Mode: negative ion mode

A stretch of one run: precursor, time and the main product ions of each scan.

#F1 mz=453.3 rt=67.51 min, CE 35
strong (>30%): 407.2
medium (5-30%): 408.2 434.8

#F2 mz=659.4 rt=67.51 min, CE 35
strong (>30%): 599.4 600.3
weak (<5%): 590.0

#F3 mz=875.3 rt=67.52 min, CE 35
strong (>30%): 727.8 828.7
medium (5-30%): 710.0 668.0 625.7
weak (<5%): 827.1

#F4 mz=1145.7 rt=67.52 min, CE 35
strong (>30%): 1041.2 1098.5 1099.4
medium (5-30%): 1081.5 1096.9 989.9 1078.5 1076.7 812.1 1007.5 1030.6 1087.3 852.1 674.4 923.9 1145.8 1126.6 633.6 1128.7 802.8 1109.4 1077.8

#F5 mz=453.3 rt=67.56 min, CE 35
strong (>30%): 407.2
medium (5-30%): 408.2 434.9
weak (<5%): 255.2

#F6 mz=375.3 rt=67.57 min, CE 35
strong (>30%): 330.7 328.8
medium (5-30%): 329.8 331.9 356.2 306.9 305.9 220.9 332.9
weak (<5%): 357.2 287.7 358.0

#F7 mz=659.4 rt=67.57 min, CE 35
strong (>30%): 599.3 600.4
medium (5-30%): 639.2
weak (<5%): 641.2

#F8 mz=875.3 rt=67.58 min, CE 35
strong (>30%): 727.9 828.9 710.0
medium (5-30%): 668.1 727.3 828.1 625.8

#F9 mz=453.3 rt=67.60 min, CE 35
strong (>30%): 407.2
medium (5-30%): 408.2 434.9

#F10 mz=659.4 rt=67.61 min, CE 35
strong (>30%): 599.3
medium (5-30%): 600.3

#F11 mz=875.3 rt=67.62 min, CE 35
strong (>30%): 727.9 828.7
medium (5-30%): 710.0 727.3 668.1
weak (<5%): 625.9

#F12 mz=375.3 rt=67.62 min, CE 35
strong (>30%): 330.8
medium (5-30%): 328.7 329.7 331.9 286.7 356.2 359.1 357.2
weak (<5%): 306.1 340.4 307.0

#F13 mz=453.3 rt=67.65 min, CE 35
strong (>30%): 407.2
medium (5-30%): 408.2 434.9

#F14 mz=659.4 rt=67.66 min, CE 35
strong (>30%): 599.3 600.4
weak (<5%): 613.1 589.8 641.3

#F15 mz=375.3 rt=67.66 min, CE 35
strong (>30%): 330.8 328.8
medium (5-30%): 356.2 329.9 331.8 357.1 358.3 307.7
weak (<5%): 316.4

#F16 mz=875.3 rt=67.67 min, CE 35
strong (>30%): 727.8 828.8
medium (5-30%): 710.0 828.1 668.2

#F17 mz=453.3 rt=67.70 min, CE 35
strong (>30%): 407.2
medium (5-30%): 408.2 434.9

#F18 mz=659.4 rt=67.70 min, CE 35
strong (>30%): 599.3 600.3

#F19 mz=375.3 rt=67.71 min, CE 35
strong (>30%): 330.7 328.7 329.8
medium (5-30%): 331.7 356.2 307.0 332.8 357.5 290.9 354.9 328.0 288.9 309.5 281.0 375.2 286.2 358.9

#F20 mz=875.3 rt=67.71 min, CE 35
strong (>30%): 727.8 828.7
medium (5-30%): 710.0 668.1
weak (<5%): 625.9

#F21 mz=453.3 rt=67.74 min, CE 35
strong (>30%): 407.2
medium (5-30%): 408.2 434.9

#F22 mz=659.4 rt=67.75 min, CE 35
strong (>30%): 599.3 600.3
weak (<5%): 589.9

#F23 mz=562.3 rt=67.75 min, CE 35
strong (>30%): 502.2
medium (5-30%): 503.1

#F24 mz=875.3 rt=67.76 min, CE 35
strong (>30%): 727.8 828.7
medium (5-30%): 710.0 668.2
weak (<5%): 625.8 827.4

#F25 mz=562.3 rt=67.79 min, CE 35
strong (>30%): 502.2
medium (5-30%): 503.1

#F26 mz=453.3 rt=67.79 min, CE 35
strong (>30%): 407.2
medium (5-30%): 408.2 435.0

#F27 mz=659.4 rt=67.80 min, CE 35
strong (>30%): 599.3 600.3
weak (<5%): 590.0

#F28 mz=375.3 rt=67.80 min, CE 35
strong (>30%): 330.7 328.8 329.9
medium (5-30%): 331.7 332.8 358.1 356.3 306.9 318.8 357.0
weak (<5%): 316.0 359.0 309.9 305.6

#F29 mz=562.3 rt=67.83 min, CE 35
strong (>30%): 502.2
medium (5-30%): 503.1

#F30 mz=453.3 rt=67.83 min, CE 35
strong (>30%): 407.2
medium (5-30%): 408.2 434.9

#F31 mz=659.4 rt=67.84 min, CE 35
strong (>30%): 599.3 600.3
weak (<5%): 641.2

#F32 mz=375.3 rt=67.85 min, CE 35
strong (>30%): 330.8 330.0 331.7 356.1 329.0
medium (5-30%): 357.0 286.2 332.6 359.0 289.1 240.5 274.1 357.9

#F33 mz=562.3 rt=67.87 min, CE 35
strong (>30%): 502.2
medium (5-30%): 503.1

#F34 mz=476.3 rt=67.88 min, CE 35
strong (>30%): 279.1
medium (5-30%): 280.2

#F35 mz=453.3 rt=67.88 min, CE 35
strong (>30%): 407.2
medium (5-30%): 408.3 434.9

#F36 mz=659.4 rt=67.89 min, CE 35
strong (>30%): 599.3 600.3

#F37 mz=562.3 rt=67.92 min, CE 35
strong (>30%): 502.2
medium (5-30%): 503.1

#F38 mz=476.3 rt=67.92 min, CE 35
strong (>30%): 279.2
medium (5-30%): 280.2

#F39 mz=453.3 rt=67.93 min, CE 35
strong (>30%): 407.2
medium (5-30%): 408.2 434.9

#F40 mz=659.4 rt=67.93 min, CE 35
strong (>30%): 599.3 600.3
weak (<5%): 639.3 589.9

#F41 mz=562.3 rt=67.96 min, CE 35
strong (>30%): 502.2
medium (5-30%): 503.2

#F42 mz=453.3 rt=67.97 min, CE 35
strong (>30%): 407.2
medium (5-30%): 408.2 434.9

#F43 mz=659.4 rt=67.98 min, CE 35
strong (>30%): 599.3 600.3
medium (5-30%): 589.7
weak (<5%): 639.2 613.1 641.4

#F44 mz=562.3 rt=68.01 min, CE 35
strong (>30%): 502.2
medium (5-30%): 503.2

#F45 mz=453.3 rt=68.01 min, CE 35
strong (>30%): 407.2
medium (5-30%): 408.2 434.9

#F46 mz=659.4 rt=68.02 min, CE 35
strong (>30%): 599.3 600.3

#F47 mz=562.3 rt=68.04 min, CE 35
strong (>30%): 502.2
medium (5-30%): 503.1

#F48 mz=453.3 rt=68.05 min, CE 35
strong (>30%): 407.2
medium (5-30%): 408.2 434.9

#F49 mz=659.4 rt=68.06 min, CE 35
strong (>30%): 599.3 600.3
weak (<5%): 641.2

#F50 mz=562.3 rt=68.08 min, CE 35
strong (>30%): 502.1
medium (5-30%): 503.1

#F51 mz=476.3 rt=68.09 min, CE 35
strong (>30%): 279.2
medium (5-30%): 280.2

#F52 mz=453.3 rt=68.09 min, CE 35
strong (>30%): 407.2
medium (5-30%): 408.2 434.9

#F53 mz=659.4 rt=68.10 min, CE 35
strong (>30%): 599.3 600.3
weak (<5%): 613.2 641.2

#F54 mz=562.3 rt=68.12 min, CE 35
strong (>30%): 502.2
medium (5-30%): 503.2

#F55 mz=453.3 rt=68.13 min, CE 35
strong (>30%): 407.2
medium (5-30%): 408.2 434.9

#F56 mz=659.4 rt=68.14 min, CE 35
strong (>30%): 599.3 600.3
medium (5-30%): 590.0

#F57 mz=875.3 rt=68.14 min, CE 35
strong (>30%): 727.8 828.7
medium (5-30%): 710.0 668.2 828.1
weak (<5%): 625.8

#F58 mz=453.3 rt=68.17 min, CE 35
strong (>30%): 407.2
medium (5-30%): 408.2 434.9

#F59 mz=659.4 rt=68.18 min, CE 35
strong (>30%): 599.3 600.2

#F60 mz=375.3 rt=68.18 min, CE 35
strong (>30%): 330.9 329.8
medium (5-30%): 331.8 328.7 356.1 357.2 354.9 358.3
weak (<5%): 306.9

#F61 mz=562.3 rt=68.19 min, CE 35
strong (>30%): 502.1
medium (5-30%): 503.1

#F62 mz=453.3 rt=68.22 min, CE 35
strong (>30%): 407.2
medium (5-30%): 408.2 434.9

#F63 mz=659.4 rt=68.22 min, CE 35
strong (>30%): 599.3 600.3
medium (5-30%): 589.9
weak (<5%): 591.9 613.2
